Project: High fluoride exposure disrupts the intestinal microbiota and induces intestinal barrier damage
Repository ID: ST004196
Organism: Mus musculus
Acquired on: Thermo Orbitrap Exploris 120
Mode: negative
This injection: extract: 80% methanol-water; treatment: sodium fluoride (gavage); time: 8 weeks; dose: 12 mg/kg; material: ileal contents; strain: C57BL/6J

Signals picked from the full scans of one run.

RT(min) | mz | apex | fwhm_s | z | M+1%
5.30 | 401.1490 | 5.5e5 | 15 | - | -
5.30 | 487.3644 | 4.4e5 | 2 | - | -
5.30 | 653.2262 | 5.0e5 | 3 | 1 | 44
5.31 | 468.3325 | 5.3e5 | 2 | 1 | 24
5.31 | 537.3061 | 1.9e6 | 2 | - | -
5.31 | 325.1836 | 8.3e5 | 33 | - | -
5.31 | 509.2881 | 7.3e5 | 27 | - | -
5.31 | 481.2803 | 5.1e5 | 3 | - | -
5.32 | 460.3060 | 2.5e6 | 2 | 1 | 31
5.32 | 641.4622 | 6.6e5 | 9 | 1 | 46
5.32 | 266.1029 | 5.0e5 | 2 | - | -
5.32 | 345.2095 | 4.1e5 | 3 | - | -
5.32 | 607.3478 | 9.7e5 | 3 | 1 | 35
5.32 | 619.3841 | 6.7e5 | 3 | 1 | 36
5.32 | 402.1434 | 6.6e5 | 15 | - | -
5.32 | 560.2314 | 3.7e5 | 3 | 1 | 44
5.33 | 117.9284 | 3.1e6 | 2 | - | -
5.33 | 300.1234 | 1.1e6 | 2 | 1 | 18
5.33 | 361.2374 | 8.6e5 | 2 | 1 | 31
5.33 | 504.2416 | 4.1e5 | 3 | 1 | 26
5.34 | 347.1984 | 1.2e6 | 2 | 1 | 20
5.34 | 379.2092 | 3.8e5 | 2 | - | -
5.34 | 117.9284 | 3.1e6 | 16 | - | -
5.34 | 411.2379 | 1.1e6 | 3 | 1 | 26
5.34 | 411.1472 | 7.8e5 | 3 | 1 | 32
5.34 | 307.1909 | 3.9e5 | 2 | - | -
5.34 | 428.2757 | 3.7e5 | 2 | - | -
5.34 | 605.3683 | 3.7e5 | 2 | 1 | 37
5.35 | 115.9204 | 2.9e6 | 2 | 1 | 5
5.35 | 383.3275 | 9.5e5 | 2 | 1 | 20
5.35 | 199.8506 | 6.9e5 | 50 | - | -
5.35 | 737.5218 | 4.1e5 | 74 | - | -
5.37 | 633.3633 | 1.3e6 | 3 | 1 | 40
5.37 | 498.1903 | 1.3e6 | 3 | 1 | 38
5.37 | 279.1596 | 1.3e6 | 4 | 1 | 19
5.37 | 434.2414 | 3.8e5 | 2 | - | -
5.37 | 410.1757 | 8.9e5 | 16 | - | -
5.37 | 475.3265 | 4.0e5 | 3 | 1 | 29
5.38 | 491.2272 | 5.2e5 | 2 | 1 | 28
5.38 | 492.2781 | 8.3e5 | 11 | - | -
5.38 | 593.3684 | 4.5e5 | 3 | 1 | 40
5.39 | 578.3258 | 1.9e6 | 2 | 1 | 35
5.39 | 476.2775 | 9.6e5 | 3 | 1 | 28
5.39 | 249.1490 | 5.1e5 | 2 | - | -
5.39 | 101.9335 | 2.3e6 | 34 | - | -
5.39 | 400.2154 | 1.9e6 | 12 | 1 | 23
5.39 | 639.4105 | 1.4e6 | 3 | 1 | 41
5.39 | 587.2521 | 6.2e5 | 3 | 1 | 46
5.40 | 359.2218 | 2.5e6 | 8 | 1 | 25
5.40 | 516.3077 | 6.5e5 | 12 | - | -
5.40 | 368.2796 | 5.0e5 | 3 | - | -
5.40 | 631.3832 | 3.7e5 | 2 | 1 | 47
5.40 | 339.1655 | 1.4e6 | 2 | 1 | 16
5.40 | 623.4154 | 5.6e5 | 3 | 1 | 45
5.40 | 315.2534 | 4.9e5 | 3 | 1 | 20
5.40 | 497.2930 | 4.0e5 | 30 | - | -
5.41 | 419.2558 | 1.8e6 | 69 | - | -
5.41 | 564.3297 | 1.2e6 | 3 | 1 | 30
5.41 | 444.3321 | 6.7e5 | 2 | 1 | 28
5.41 | 442.2914 | 4.6e5 | 2 | 1 | 22
5.42 | 629.3320 | 2.3e6 | 3 | 1 | 40
5.42 | 309.2065 | 1.5e6 | 3 | 1 | 21
5.42 | 447.3107 | 4.6e5 | 3 | 1 | 24
5.42 | 285.2065 | 1.6e6 | 3 | 1 | 20
5.43 | 466.3069 | 2.3e6 | 59 | - | -
5.43 | 515.3051 | 2.0e6 | 12 | - | -
5.43 | 833.5167 | 3.8e5 | 50 | - | -
5.43 | 437.2898 | 1.7e6 | 3 | 1 | 31
5.43 | 723.3795 | 1.5e6 | 2 | 1 | 36
5.43 | 524.2767 | 4.8e5 | 2 | 1 | 33
5.43 | 420.2593 | 4.6e5 | 50 | - | -
5.43 | 474.2619 | 3.9e5 | 10 | - | -
5.44 | 595.3843 | 1.3e6 | 3 | 1 | 39
5.44 | 617.3321 | 5.0e5 | 2 | 1 | 38
5.44 | 335.2221 | 2.9e6 | 5 | 1 | 22
5.44 | 611.3757 | 5.1e5 | 4 | 1 | 30
5.44 | 477.2486 | 8.4e5 | 3 | 1 | 32
5.44 | 409.3426 | 4.9e5 | 2 | 1 | 27
5.45 | 439.3648 | 3.5e5 | 2 | - | -
5.45 | 612.3300 | 3.7e5 | 3 | 1 | 45
5.46 | 539.3218 | 3.1e6 | 3 | - | -
5.46 | 633.3636 | 1.8e6 | 3 | 1 | 37
5.46 | 639.2465 | 4.3e5 | 2 | 1 | 41
5.46 | 635.4151 | 3.8e5 | 4 | - | -
5.46 | 387.2379 | 5.7e5 | 3 | 1 | 21
5.46 | 576.2025 | 4.5e5 | 2 | 1 | 37
5.47 | 438.1980 | 5.5e5 | 30 | - | -
5.48 | 579.3165 | 1.1e6 | 5 | 1 | 42
5.49 | 371.2542 | 2.3e6 | 2 | 1 | 20
5.49 | 567.3164 | 1.3e6 | 2 | 1 | 39
5.49 | 636.2600 | 5.8e5 | 3 | 1 | 46
5.49 | 471.1795 | 5.7e5 | 2 | 1 | 26
5.49 | 315.2533 | 2.8e6 | 2 | 1 | 20
5.49 | 736.5181 | 7.8e5 | 69 | - | -
5.50 | 101.9335 | 2.4e6 | 4 | - | -
5.50 | 787.3955 | 4.2e5 | 4 | 1 | 42
5.51 | 677.2986 | 1.6e6 | 3 | 1 | 50
5.51 | 437.2898 | 1.1e6 | 3 | 1 | 26
5.51 | 391.2843 | 8.3e5 | 2 | 1 | 24
5.51 | 591.3529 | 2.0e6 | 3 | 1 | 36
